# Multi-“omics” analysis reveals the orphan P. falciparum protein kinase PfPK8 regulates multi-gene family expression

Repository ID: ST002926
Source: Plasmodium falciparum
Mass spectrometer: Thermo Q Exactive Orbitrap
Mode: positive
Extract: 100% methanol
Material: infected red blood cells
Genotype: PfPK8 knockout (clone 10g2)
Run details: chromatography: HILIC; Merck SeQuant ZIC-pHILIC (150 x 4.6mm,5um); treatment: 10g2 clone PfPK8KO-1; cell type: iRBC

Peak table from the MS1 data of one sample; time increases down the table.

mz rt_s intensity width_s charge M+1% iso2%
274.898 1574 1.4e5 13 - - -
287.900 1574 1.3e5 8 - - -
560.358 1574 1.3e5 12 2 46 -
477.846 1574 1.2e5 5 - - -
358.893 1574 1.0e6 17 - - -
643.838 1574 8.9e5 13 1 14 -
658.774 1574 7.9e5 13 - - -
475.874 1574 7.8e5 15 1 5 -
769.812 1574 7.2e5 13 1 16 -
811.803 1574 6.6e5 14 1 13 -
789.822 1574 5.8e5 11 - - -
612.835 1574 5.1e5 15 - - -
698.795 1574 4.8e5 15 - - -
760.793 1574 4.7e5 12 - - -
319.904 1574 4.3e5 16 - - -
633.850 1574 3.8e5 16 - - -
393.863 1574 3.4e5 15 - - -
623.829 1574 3.0e5 15 - - -
782.775 1574 2.5e5 13 - - -
759.322 1574 2.4e5 13 2 80 -
843.304 1574 2.2e5 10 - - -
550.836 1574 2.2e5 9 - - -
749.802 1574 2.1e5 13 - - -
1094.750 1574 1.9e5 10 - - -
359.922 1574 1.9e5 9 - - -
128.991 1574 1.8e5 12 - - -
550.871 1574 1.6e5 12 - - -
634.818 1574 1.6e5 5 - - -
88.979 1574 1.5e5 10 - - -
1012.739 1574 1.3e5 9 - - -
916.296 1574 1.3e5 6 - - -
579.865 1575 1.2e6 15 - - -
842.803 1575 1.0e6 12 - - -
822.795 1575 8.6e5 13 1 18 -
946.795 1575 7.6e5 13 - - -
208.938 1575 7.3e5 15 - - -
1052.759 1575 6.0e5 15 - - -
636.792 1575 4.9e5 13 - - -
864.785 1575 3.0e5 13 - - -
403.886 1575 3.0e5 16 - - -
499.828 1575 2.9e5 11 - - -
1063.750 1575 2.8e5 11 - - -
665.820 1575 2.7e5 14 - - -
801.314 1575 2.4e5 12 - - -
447.849 1575 2.4e5 16 1 45 -
528.890 1575 2.3e5 15 - - -
885.296 1575 2.2e5 11 2 130 -
928.758 1575 2.1e5 8 - - -
580.367 1575 2.0e5 14 - - -
686.332 1575 2.0e5 13 - - -
1158.723 1575 1.8e5 15 - - -
538.376 1575 1.8e5 11 2 82 -
349.900 1575 1.7e5 12 - - -
969.279 1575 1.6e5 8 2 107 -
770.314 1575 1.6e5 13 - - -
128.933 1575 1.6e5 16 - - -
791.794 1575 1.6e5 12 - - -
739.815 1575 1.5e5 10 - - -
603.819 1575 1.5e5 6 - - -
404.887 1575 1.4e5 14 - - -
874.304 1575 1.4e5 7 - - -
1178.730 1575 1.4e5 13 - - -
395.215 1575 1.3e5 11 - - -
875.775 1575 1.2e5 15 - - -
866.753 1575 1.2e5 6 - - -
128.945 1577 5.7e5 8 - - -
234.077 1577 3.5e5 26 - - -
236.922 1577 3.2e5 15 - - -
422.892 1577 2.9e5 16 - - -
1032.753 1577 2.0e5 13 - - -
1189.721 1577 1.5e5 11 - - -
1116.733 1577 1.4e5 14 - - -
488.838 1577 1.3e5 14 - - -
170.950 1577 2.2e5 18 - - -
591.358 1577 2.1e5 10 - - -
802.816 1577 1.2e5 6 - - -
128.943 1579 1.0e6 6 - - -
168.931 1579 2.9e5 7 - - -
234.893 1579 2.7e5 5 - - -
173.079 1579 1.4e5 46 - - -
128.940 1582 1.3e5 6 - - -
184.920 1598 2.1e5 7 - - -
250.892 1598 1.9e5 8 - - -
144.927 1599 6.2e5 8 - - -
266.866 1600 1.9e5 7 - - -
200.894 1602 2.2e5 6 - - -
282.840 1603 1.7e5 6 - - -
160.901 1604 8.2e5 30 - - -
216.868 1604 3.0e5 25 - - -
260.858 1604 1.5e5 25 - - -
298.814 1606 2.7e5 26 - - -
360.814 1606 1.4e5 39 - - -
622.727 1607 1.6e5 20 - - -
162.900 1611 1.3e5 26 - - -
94.922 1613 1.3e5 7 - - -
138.919 1615 9.6e5 23 - - -
740.656 1615 2.4e5 15 - - -
638.701 1616 8.4e5 15 1 9 56
476.744 1616 7.7e5 15 - - -
438.788 1616 7.7e5 15 1 6 38
250.051 1616 7.0e5 29 1 7 -
538.745 1616 5.5e5 15 1 9 47
370.754 1616 4.5e5 14 - - -
576.700 1616 4.4e5 15 1 26 54
678.655 1616 3.3e5 15 - - -
838.614 1616 2.0e5 17 1 21 -
454.697 1616 1.7e5 12 - - -
338.832 1617 1.1e6 15 1 4 33
234.840 1617 4.6e5 15 - - -
478.742 1617 3.5e5 14 - - -
416.742 1617 2.1e5 13 - - -
96.928 1618 1.1e6 18 - - -
238.876 1618 3.2e5 16 - - -
776.613 1618 2.6e5 17 1 36 76
180.871 1618 2.5e5 16 - - -
372.752 1618 2.3e5 12 - - -
876.570 1618 1.8e5 17 1 36 96
140.918 1618 1.7e5 20 - - -
642.698 1618 1.2e5 14 - - -
676.657 1619 4.8e5 15 - - -
414.743 1619 4.6e5 14 - - -
738.658 1619 3.8e5 15 1 14 -
452.699 1619 3.3e5 14 - - -
514.700 1619 1.8e5 15 - - -
840.613 1619 1.7e5 17 1 18 35
425.205 1619 1.3e5 22 - - -
614.656 1619 1.3e5 16 - - -
176.859 1620 3.7e5 5 - - -
94.923 1620 1.8e5 7 - - -
176.896 1620 1.7e5 7 - - -
221.042 1632 1.8e5 69 - - -
123.040 1654 1.3e5 40 - - -
144.927 1665 3.0e5 34 - - -
128.953 1667 1.4e5 23 - - -
223.097 1669 9.4e5 12 1 13 -
166.050 1669 2.8e5 35 - - -
209.069 1669 1.5e5 15 - - -
150.027 1669 1.3e5 19 - - -
256.154 1670 1.6e5 8 - - -
295.210 1670 1.2e5 11 - - -
307.213 1670 1.2e5 30 - - -
161.096 1671 9.2e5 14 1 11 -
333.146 1671 4.8e5 11 1 22 8
340.247 1671 3.2e5 7 1 29 -
244.190 1671 1.7e5 10 - - -
183.065 1672 8.4e5 10 1 8 -
165.055 1672 7.9e5 11 1 11 -
203.107 1672 3.8e5 10 1 17 -
239.128 1673 1.1e6 11 1 14 -
294.206 1673 6.5e5 11 - - -
312.217 1673 5.9e5 11 1 19 -
221.117 1673 5.8e5 10 1 12 -
179.107 1673 5.7e5 550 - - -
277.180 1673 5.2e5 11 1 21 -
251.164 1673 4.2e5 241 - - -
104.071 1673 3.1e5 20 - - -
212.113 1673 3.1e5 25 1 7 -
243.196 1673 2.2e5 11 1 15 -
415.245 1673 1.8e5 11 1 26 -
233.042 1673 1.7e5 88 - - -
123.044 1673 1.7e5 10 - - -
295.191 1673 1.7e5 10 - - -
238.144 1673 1.6e5 11 - - -
317.172 1673 1.5e5 10 1 19 -
119.086 1673 1.5e5 114 - - -
459.272 1673 1.4e5 11 1 23 -
172.116 1673 1.4e5 11 - - -
348.749 1673 1.3e5 16 - - -
278.211 1673 1.3e5 29 - - -
205.068 1674 1.6e5 14 - - -
183.086 1675 1.5e5 18 - - -
217.068 1675 1.2e5 13 - - -
151.097 1678 2.4e5 32 1 8 -
382.780 1683 2.1e5 8 2 50 -
167.034 1683 1.5e5 21 - - -
525.881 1684 5.7e5 23 - - -
250.051 1684 3.9e5 20 - - -
447.836 1684 3.7e5 10 2 55 -
461.832 1684 3.0e5 10 2 52 -
350.923 1684 2.8e5 8 - - -
224.128 1684 1.7e5 29 - - -
190.144 1684 1.4e5 12 - - -
101.079 1684 1.3e5 73 - - -
426.640 1685 3.0e5 13 3 71 -
195.122 1685 1.7e5 33 - - -
413.291 1686 4.8e5 22 2 47 -
234.077 1686 2.7e5 26 - - -
97.065 1686 1.2e5 9 - - -
349.264 1687 9.6e5 36 2 45 -
215.128 1687 3.0e5 16 - - -
351.586 1687 2.4e5 13 - - -
196.133 1687 2.1e5 8 - - -
356.756 1687 1.9e5 5 - - -
181.122 1687 1.6e5 13 - - -
469.838 1687 1.5e5 13 - - -
204.123 1687 1.5e5 8 - - -
218.139 1687 1.4e5 5 - - -
153.091 1687 1.4e5 8 - - -
121.072 1687 1.3e5 18 - - -
111.117 1687 1.3e5 8 - - -
